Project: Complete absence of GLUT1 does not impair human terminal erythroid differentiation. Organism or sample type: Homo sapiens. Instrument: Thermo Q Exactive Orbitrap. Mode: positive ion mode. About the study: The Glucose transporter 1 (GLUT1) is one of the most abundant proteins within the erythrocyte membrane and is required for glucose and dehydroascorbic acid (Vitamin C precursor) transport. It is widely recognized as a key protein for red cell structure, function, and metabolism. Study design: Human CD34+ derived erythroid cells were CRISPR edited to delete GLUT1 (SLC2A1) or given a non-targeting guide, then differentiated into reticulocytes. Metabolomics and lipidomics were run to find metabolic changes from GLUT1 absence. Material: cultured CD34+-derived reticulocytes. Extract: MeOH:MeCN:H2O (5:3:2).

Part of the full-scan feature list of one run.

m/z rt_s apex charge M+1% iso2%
258.2789 120 8.0e5 1 17 -
256.2632 120 5.2e5 1 19 -
211.1691 120 3.5e5 1 14 -
242.2839 120 3.8e6 1 17 1
293.0838 120 2.9e6 1 16 5
760.5837 120 1.2e6 1 45 13
378.2399 120 7.7e5 1 21 -
616.1760 120 7.1e5 1 44 8
310.1103 120 6.2e5 1 15 -
315.0656 120 4.3e5 - - -
784.5840 120 3.1e5 - - -
810.5994 120 3.0e5 1 47 -
734.5684 120 2.5e5 1 42 11
223.0634 120 1.3e7 1 2 10
224.0626 120 1.7e6 1 7 6
256.2995 120 7.9e5 1 18 -
213.1459 120 5.7e5 1 11 -
248.0586 120 4.2e5 - - -
299.3054 120 3.7e5 1 18 -
207.0321 120 3.7e5 - - -
191.1640 120 3.5e5 1 10 89
330.3363 121 9.2e5 1 19 -
353.2295 121 6.9e5 1 19 -
331.2476 121 3.6e5 1 18 -
295.2265 121 3.4e5 1 20 -
341.1956 122 1.0e6 1 21 -
419.2399 122 7.4e5 1 24 -
285.1330 122 7.3e5 1 15 -
267.1225 122 6.1e5 1 14 -
414.2846 122 5.3e5 1 22 -
397.2582 122 4.6e5 1 24 -
281.2949 122 3.0e5 1 19 -
400.3417 123 9.3e5 - - -
225.1483 123 7.6e5 1 14 -
401.3410 123 4.3e6 1 29 5
332.3307 123 2.2e6 1 25 3
311.1848 123 5.5e5 1 18 -
298.3101 123 4.2e5 1 19 -
759.5717 123 3.5e5 - - -
327.0077 123 3.2e5 - - -
329.0047 123 3.1e5 - - -
158.1539 123 1.9e6 1 9 -
371.3264 123 3.6e5 1 22 -
426.3571 123 2.5e5 1 28 -
355.0695 124 5.1e5 1 26 16
326.3778 125 8.2e5 1 24 2
284.3309 125 5.4e5 1 19 -
524.3706 125 3.1e5 1 29 -
140.0818 126 4.8e5 - - -
782.5658 126 5.2e5 1 45 -
358.3676 126 5.0e5 1 25 -
85.0403 127 8.6e5 1 3 -
100.0636 127 4.4e5 1 6 -
99.0558 127 3.0e5 1 5 -
123.0793 127 3.0e5 - - -
323.1591 127 2.9e5 1 18 -
72.0691 127 2.8e5 1 4 -
297.0821 128 3.7e6 - - -
223.0635 128 2.9e6 1 3 10
281.0509 128 8.8e5 - - -
298.0817 128 7.4e5 - - -
337.0746 128 5.8e5 1 21 13
111.0206 128 4.8e5 - - -
299.0789 128 4.7e5 1 14 -
224.0630 128 3.6e5 - - -
322.0774 128 3.2e5 - - -
284.2945 128 2.5e5 1 19 -
270.3152 128 2.8e5 1 20 -
182.0091 130 2.6e5 - - -
81.0455 130 4.4e5 1 5 -
85.0767 130 2.8e5 1 4 -
147.0804 131 1.3e6 1 12 -
349.1349 131 2.8e5 - - -
618.3993 132 2.9e5 1 38 -
623.3547 132 2.6e5 1 37 -
243.1354 133 4.6e5 - - -
267.1716 133 7.4e5 1 13 -
395.3628 133 4.9e5 1 28 -
312.3256 133 4.2e5 1 22 -
493.3526 133 2.9e5 2 51 -
471.3397 134 2.5e5 2 56 -
297.0821 134 3.3e6 - - -
223.0634 134 3.0e6 1 3 9
389.1112 134 3.0e6 1 30 18
371.1008 134 2.9e6 1 30 17
411.0932 134 1.5e6 1 30 17
149.0448 134 1.4e6 1 4 7
190.0712 134 9.7e5 1 7 8
298.0812 134 5.9e5 - - -
281.0507 134 5.6e5 - - -
167.0554 134 5.5e5 - - -
299.0787 134 4.4e5 1 11 -
224.0631 134 4.0e5 - - -
355.0694 134 3.3e5 1 20 16
301.1407 137 1.1e6 1 17 -
149.0233 137 1.0e6 1 10 -
279.1588 137 4.8e5 1 18 -
338.3412 138 4.9e5 1 24 3
269.2084 139 3.2e5 1 15 -
284.2944 141 2.5e5 1 19 -
711.4067 141 4.2e5 1 44 -
81.0454 143 4.0e5 - - -
463.1299 144 4.2e6 1 43 24
223.0634 144 2.8e6 1 4 10
297.0820 144 2.5e6 - - -
371.1007 144 2.0e6 1 29 17
485.1119 144 1.9e6 1 38 24
480.1565 144 1.8e6 1 39 24
445.1194 144 1.6e6 1 38 23
149.0448 144 1.1e6 1 4 6
190.0712 144 8.7e5 1 6 8
85.0403 144 7.0e5 1 3 -
281.0506 144 5.6e5 - - -
508.1879 144 5.2e5 1 42 23
167.0553 144 4.8e5 1 4 7
298.0811 144 4.7e5 - - -
501.0857 144 4.4e5 1 37 31
100.0636 144 3.8e5 - - -
224.0631 144 3.6e5 1 8 7
299.0786 144 3.3e5 1 15 -
99.0558 144 2.9e5 - - -
410.3471 145 2.5e5 1 21 -
674.4617 147 1.7e6 1 43 10
679.4170 147 1.6e6 1 42 10
695.3901 147 2.5e5 1 44 15
562.3252 148 3.0e5 1 38 13
518.2991 149 3.1e5 1 30 10
474.2729 150 3.0e5 1 34 11
430.2468 150 2.9e5 1 27 -
468.3891 150 3.1e5 1 27 5
424.3627 151 3.7e5 1 23 4
85.0403 151 2.6e5 - - -
758.5683 151 7.6e5 - - -
380.3366 151 3.0e5 1 22 -
524.3706 152 1.2e6 1 32 6
546.3524 155 4.9e5 1 30 6
297.2397 156 2.6e5 1 16 -
482.4045 159 3.0e5 1 27 5
394.3522 160 4.1e5 1 25 -
438.3783 160 3.7e5 1 26 4
554.1752 161 3.0e6 1 50 31
371.1007 161 2.1e6 1 29 16
559.1305 161 8.5e5 1 47 31
582.2064 161 5.6e5 1 45 34
223.0634 161 4.2e5 1 4 10
537.1487 161 3.9e5 1 49 31
355.0693 161 2.4e5 1 24 18
85.0403 164 2.9e5 - - -
85.0403 173 3.6e5 - - -
81.0455 173 2.7e5 1 5 -
780.5505 178 4.6e5 - - -
782.5655 178 4.5e5 1 43 -
85.0403 182 2.7e5 - - -
536.1648 185 2.9e6 1 50 33
628.1939 186 8.0e5 1 57 39
782.5653 187 5.2e5 - - -
780.5503 187 4.9e5 1 47 -
369.3512 187 6.1e5 1 29 4
381.2972 190 3.8e5 1 23 -
85.0404 192 2.8e5 - - -
81.0455 193 3.1e5 1 5 -
85.0404 198 3.9e5 - - -
85.0768 198 3.4e5 1 5 -
81.0455 206 4.7e5 1 4 -
83.0612 206 3.0e5 - - -
99.0559 206 2.5e5 1 4 -
85.0404 207 5.5e5 - - -
81.0454 212 4.4e5 1 5 -
85.0403 212 4.1e5 - - -
413.2657 215 6.1e5 1 26 4
391.2838 215 5.1e5 1 28 -
149.0233 215 2.6e5 1 10 -
85.0403 220 4.6e5 1 3 -
81.0455 220 3.9e5 - - -
367.3356 221 7.5e5 1 30 4
939.5941 223 4.0e5 1 64 21
80.9486 223 3.5e5 - - -
124.0871 224 1.5e6 1 6 -
102.1282 224 3.5e5 1 6 -
113.0713 224 2.8e5 - - -
121.9663 224 2.6e5 - - -
144.9820 224 6.5e6 1 4 46
247.1663 224 2.9e6 1 12 1
226.9512 224 2.0e6 1 3 1
90.9772 224 1.3e6 - - -
158.9640 224 8.6e5 - - -
216.9225 224 6.5e5 1 2 31
370.2457 224 3.9e5 - - -
69.0456 224 3.8e5 - - -
241.2033 224 3.8e5 - - -
165.1134 224 3.7e5 1 9 -
103.9560 224 3.6e5 - - -
131.9618 224 2.9e5 - - -
230.1398 225 9.3e5 1 13 -
100.1125 225 4.1e5 - - -
140.0681 225 3.9e5 - - -
94.0456 226 2.7e6 - - -
289.8887 226 6.2e5 - - -
151.0351 226 5.2e5 - - -
82.5378 226 5.1e5 - - -
330.9152 226 4.6e5 - - -
226.0118 226 4.2e5 - - -
293.8845 226 3.2e5 - - -
188.9783 226 3.1e5 - - -
291.8898 226 3.0e5 - - -
132.0352 226 2.8e5 - - -
332.9167 226 2.6e5 - - -
334.9110 226 2.6e5 - - -
132.0406 226 2.6e5 - - -
184.9854 226 5.6e6 1 5 -
131.5335 226 2.5e6 - - -
132.5312 226 1.1e6 - - -
181.9880 226 3.0e5 - - -
113.5187 226 2.6e5 - - -
122.9642 226 1.9e6 - - -
167.9863 226 1.6e6 1 5 14
126.9676 226 1.5e6 - - -
124.9645 226 1.4e6 - - -
126.9600 226 6.5e5 - - -
128.9630 226 4.9e5 - - -
95.0444 226 4.2e5 - - -
94.5460 226 3.3e5 - - -
162.9935 226 2.5e5 - - -
98.9618 227 2.0e6 - - -
109.5219 227 1.5e6 - - -
100.9572 227 7.7e5 - - -
112.5183 227 6.8e5 - - -
125.9723 227 5.3e5 - - -
111.0204 227 5.2e7 - - -
139.9877 227 2.7e7 1 5 40
90.5075 227 2.2e7 - - -
112.0182 227 2.1e7 - - -
91.5052 227 8.8e6 - - -
99.5127 227 7.8e6 - - -
163.9904 227 5.6e6 1 5 73
207.0173 227 4.7e6 1 8 38
156.9906 227 4.4e6 1 4 37
111.5222 227 4.2e6 - - -
81.5213 227 3.3e6 - - -
100.5104 227 3.1e6 - - -
205.0169 227 3.1e6 1 5 -
113.0170 227 3.0e6 - - -
102.0343 227 2.9e6 - - -
149.9879 227 2.9e6 1 4 -
140.9511 227 2.7e6 - - -
181.0142 227 2.6e6 1 8 38
186.9808 227 2.2e6 1 5 -
143.9589 227 2.2e6 1 3 40
111.5193 227 2.2e6 - - -
91.0092 227 1.7e6 - - -
69.9945 227 1.6e6 - - -
223.9880 227 1.6e6 - - -
112.5199 227 1.6e6 - - -
117.9597 227 1.5e6 - - -
143.9808 227 1.4e6 - - -
89.0089 227 1.4e6 - - -
140.9955 227 1.3e6 - - -
174.9566 227 1.3e6 - - -
73.5326 227 1.2e6 - - -
92.5040 227 1.2e6 - - -
108.0232 227 1.1e6 - - -
130.5217 227 1.1e6 - - -
125.9863 227 1.0e6 - - -
182.9617 227 8.5e5 - - -
78.9997 227 8.0e5 - - -
123.0405 227 8.0e5 1 11 13
91.0064 227 7.9e5 - - -
114.0168 227 7.1e5 - - -
110.0089 227 6.9e5 - - -
124.9564 227 6.9e5 - - -
178.9905 227 6.8e5 - - -
108.9618 227 6.8e5 - - -
70.9922 227 6.7e5 - - -
138.9800 227 6.5e5 - - -
195.9932 227 6.3e5 - - -
92.0069 227 5.9e5 - - -
167.0127 227 5.8e5 - - -
100.0144 227 5.2e5 - - -
142.9910 227 4.7e5 1 18 -
176.9525 227 4.7e5 - - -
140.9855 227 4.7e5 - - -
150.9957 227 4.5e5 - - -
83.9974 227 4.3e5 - - -
142.9835 227 4.3e5 - - -
153.9932 227 4.1e5 - - -
101.5092 227 3.8e5 - - -
79.9974 227 3.6e5 - - -
145.9804 227 3.4e5 - - -
141.9514 227 3.4e5 - - -
161.9950 227 3.3e5 - - -
92.0055 227 3.2e5 - - -
150.9880 227 3.2e5 - - -
208.0150 227 2.9e5 - - -
157.9884 227 2.8e5 - - -
93.5038 227 2.8e5 - - -
211.0103 227 2.8e5 - - -
100.0117 227 2.7e5 - - -
215.9836 227 2.6e5 - - -
185.9831 227 2.5e5 - - -
70.0134 227 3.1e5 - - -
115.9643 228 3.7e6 1 3 -
200.9954 228 5.4e5 - - -
380.2553 228 4.0e5 - - -
116.5244 228 3.5e5 - - -
496.3389 228 1.2e6 1 25 5
296.1459 228 7.6e5 2 31 -
133.9301 228 4.7e5 - - -
297.1462 228 3.9e5 2 29 -
102.5360 229 3.0e5 - - -
110.5221 229 5.5e6 - - -
83.0611 229 2.2e6 1 6 -
90.0089 230 3.1e6 - - -
201.9755 230 4.4e5 - - -
140.0817 230 5.1e5 - - -
282.9098 231 1.8e6 1 13 16
165.9828 231 5.8e5 - - -
199.9750 231 5.1e5 - - -
110.5220 232 4.8e6 - - -
174.9532 234 1.7e6 - - -
213.9825 234 5.3e5 - - -
241.8834 234 1.8e6 - - -
112.9670 234 6.7e5 - - -
110.0202 235 1.3e8 - - -
182.9849 235 2.7e7 - - -
110.5220 235 9.3e6 - - -
109.0227 235 7.7e6 - - -
172.9562 235 5.3e6 - - -
131.9297 235 3.6e6 - - -
180.9895 235 1.8e6 - - -
109.5243 235 6.3e5 - - -
320.8830 235 3.9e5 - - -
117.0280 235 3.0e5 - - -
130.0079 235 2.7e5 - - -
133.9268 235 1.1e6 - - -
69.9945 235 6.4e5 - - -
90.0059 235 1.3e6 - - -
143.9589 235 9.7e5 - - -
113.0170 236 6.5e5 - - -
154.9900 236 5.2e7 1 4 -
138.9952 236 7.4e6 1 4 -
328.9147 236 3.4e6 1 9 -
152.9947 236 3.3e6 1 4 -
318.8861 236 1.0e6 1 10 -
196.0165 236 7.4e5 - - -
169.9771 236 6.5e5 - - -
318.7915 236 6.4e5 1 13 -
359.8179 236 5.1e5 1 12 -
136.9999 236 4.7e5 - - -
326.9194 236 4.2e5 - - -
114.9716 236 4.1e5 - - -
259.8936 236 4.1e5 - - -
111.0236 236 3.9e5 - - -
95.9739 236 3.4e5 - - -
114.9612 236 3.3e5 - - -
464.7217 236 2.8e5 - - -
113.9638 236 1.0e8 1 2 -
68.9943 236 1.0e7 - - -
287.8883 236 9.3e6 1 7 -
111.9686 236 6.1e6 - - -
97.9692 236 4.5e6 1 2 -
72.9379 236 2.6e6 1 3 -
144.9820 236 2.6e6 1 5 52
114.9643 236 2.5e6 1 11 -
131.9742 236 2.5e6 1 3 -
137.9874 236 2.1e6 - - -
128.9508 236 2.1e6 - - -
139.9631 236 1.9e6 - - -
99.0141 236 1.8e6 - - -
285.8930 236 1.2e6 - - -
277.8596 236 1.1e6 1 7 27
155.9904 236 1.1e6 1 13 -
96.9614 236 9.3e5 - - -
116.9721 236 7.6e5 - - -
155.9870 236 3.7e5 - - -
170.9608 236 3.4e5 - - -
183.9852 236 3.1e5 - - -
90.5102 236 2.9e5 - - -
91.0092 237 4.8e5 - - -
246.8619 237 3.0e6 1 5 -
82.9972 237 1.6e6 - - -
244.8666 237 4.4e5 - - -
140.0817 237 4.2e5 - - -
119.0139 237 2.8e5 - - -
116.9622 237 2.5e5 - - -
117.0280 238 2.8e5 - - -
110.5220 238 8.3e6 - - -
67.9966 238 6.8e5 - - -
89.0113 238 4.9e5 - - -
96.5152 238 3.8e5 - - -
89.5071 238 1.1e8 1 0 -
141.9584 238 3.4e7 1 3 3
98.5124 238 2.7e7 - - -
77.9995 238 7.5e6 - - -
88.5097 238 7.4e6 - - -
90.0089 238 7.2e6 - - -
159.9690 238 2.7e6 - - -
90.0076 238 2.5e6 - - -
97.5149 238 1.9e6 - - -
183.9884 238 1.5e6 - - -
110.5188 238 1.3e6 - - -
